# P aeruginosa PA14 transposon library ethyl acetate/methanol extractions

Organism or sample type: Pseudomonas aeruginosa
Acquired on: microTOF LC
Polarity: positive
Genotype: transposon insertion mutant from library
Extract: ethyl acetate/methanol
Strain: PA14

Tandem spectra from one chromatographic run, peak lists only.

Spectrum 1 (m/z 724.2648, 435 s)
peaks = {147.0214: 11, 235.0900: 16, 260.1680: 11, 286.1823: 14, 302.1642: 18, 374.3083: 11, 385.2458: 17, 651.1534: 13, 667.1893: 14, 683.2304: 100, 684.2409: 42, 685.2304: 61, 685.4278: 54, 686.4493: 13}

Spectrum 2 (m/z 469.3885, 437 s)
peaks = {116.0512: 6, 128.1475: 5, 172.1128: 23, 208.0728: 9, 218.0632: 7, 230.1229: 5, 286.0427: 6, 328.3247: 7, 449.4949: 6, 465.3765: 5, 466.4084: 5, 467.2810: 7, 467.8135: 6, 469.3849: 100}

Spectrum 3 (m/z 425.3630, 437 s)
peaks = {158.1610: 5, 211.0979: 3, 229.1860: 6, 340.3287: 4, 407.3162: 4, 423.3191: 4, 425.3593: 100}

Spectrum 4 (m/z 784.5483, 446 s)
peaks = {122.0985: 100, 123.0953: 24, 124.0913: 13, 269.2613: 5, 328.9232: 4, 452.8086: 5, 495.2572: 11, 496.2719: 8, 538.3938: 3, 551.3192: 10, 552.3323: 4, 607.3799: 4, 647.4030: 4, 663.4442: 7}

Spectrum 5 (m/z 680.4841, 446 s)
peaks = {328.0683: 9, 383.1311: 30, 439.1968: 77, 440.1971: 19, 495.2595: 80, 496.2620: 54, 551.3190: 100, 552.3334: 24, 607.3896: 76, 608.3817: 21, 663.4526: 20, 664.4564: 15, 678.4182: 17, 678.9163: 11}

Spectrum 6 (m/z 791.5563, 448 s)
peaks = {123.0950: 6, 124.0890: 6, 127.0746: 6, 129.1033: 58, 130.1030: 6, 130.1613: 100, 131.1594: 14, 439.1895: 6, 440.2989: 5, 449.3868: 6, 496.2755: 6, 551.3120: 5, 607.3948: 6, 685.4250: 7}

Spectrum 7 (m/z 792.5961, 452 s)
peaks = {125.0979: 6, 127.0708: 12, 129.1028: 100, 130.0923: 5, 130.1578: 79, 131.1653: 20, 243.2000: 5, 260.1760: 6, 432.9820: 7, 459.3683: 8, 495.2626: 7, 578.4517: 5, 685.4175: 6}

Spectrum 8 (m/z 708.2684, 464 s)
peaks = {299.0207: 6, 317.0353: 5, 333.0608: 6, 383.0868: 5, 415.1037: 5, 417.1109: 5, 433.1217: 14, 651.2029: 12, 652.2095: 7, 653.2156: 5, 667.2357: 100, 668.2396: 29, 669.2285: 39, 670.2334: 8}

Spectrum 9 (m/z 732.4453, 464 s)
peaks = {214.1546: 21, 240.1295: 19, 258.1457: 100, 338.1132: 26, 370.1135: 21, 418.1784: 23, 470.2128: 38, 526.2736: 77, 546.2172: 21, 574.2883: 26, 676.3708: 34, 687.4347: 33, 688.4465: 21, 689.4407: 21}

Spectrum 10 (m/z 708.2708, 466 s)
peaks = {299.0280: 7, 333.0529: 13, 383.0901: 7, 385.0784: 8, 399.0892: 9, 433.1254: 9, 651.2136: 14, 653.1990: 11, 667.2420: 100, 668.2505: 47, 669.2351: 68, 670.2428: 12, 671.2294: 7, 685.2588: 9}

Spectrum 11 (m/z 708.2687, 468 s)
peaks = {253.0741: 10, 301.0339: 13, 313.0738: 10, 333.0627: 27, 383.0858: 15, 433.1165: 12, 651.1984: 26, 652.2045: 11, 667.2348: 100, 668.2293: 49, 669.2329: 42, 670.2268: 17, 685.2503: 13, 687.2421: 12}

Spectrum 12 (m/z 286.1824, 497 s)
peaks = {146.0622: 10, 159.0750: 8, 160.0740: 11, 162.0655: 6, 172.0829: 5, 174.0514: 7, 175.0654: 65, 184.0807: 6, 186.0565: 62, 188.0726: 25, 198.0904: 10, 201.0891: 6, 202.0929: 10, 286.1843: 100}
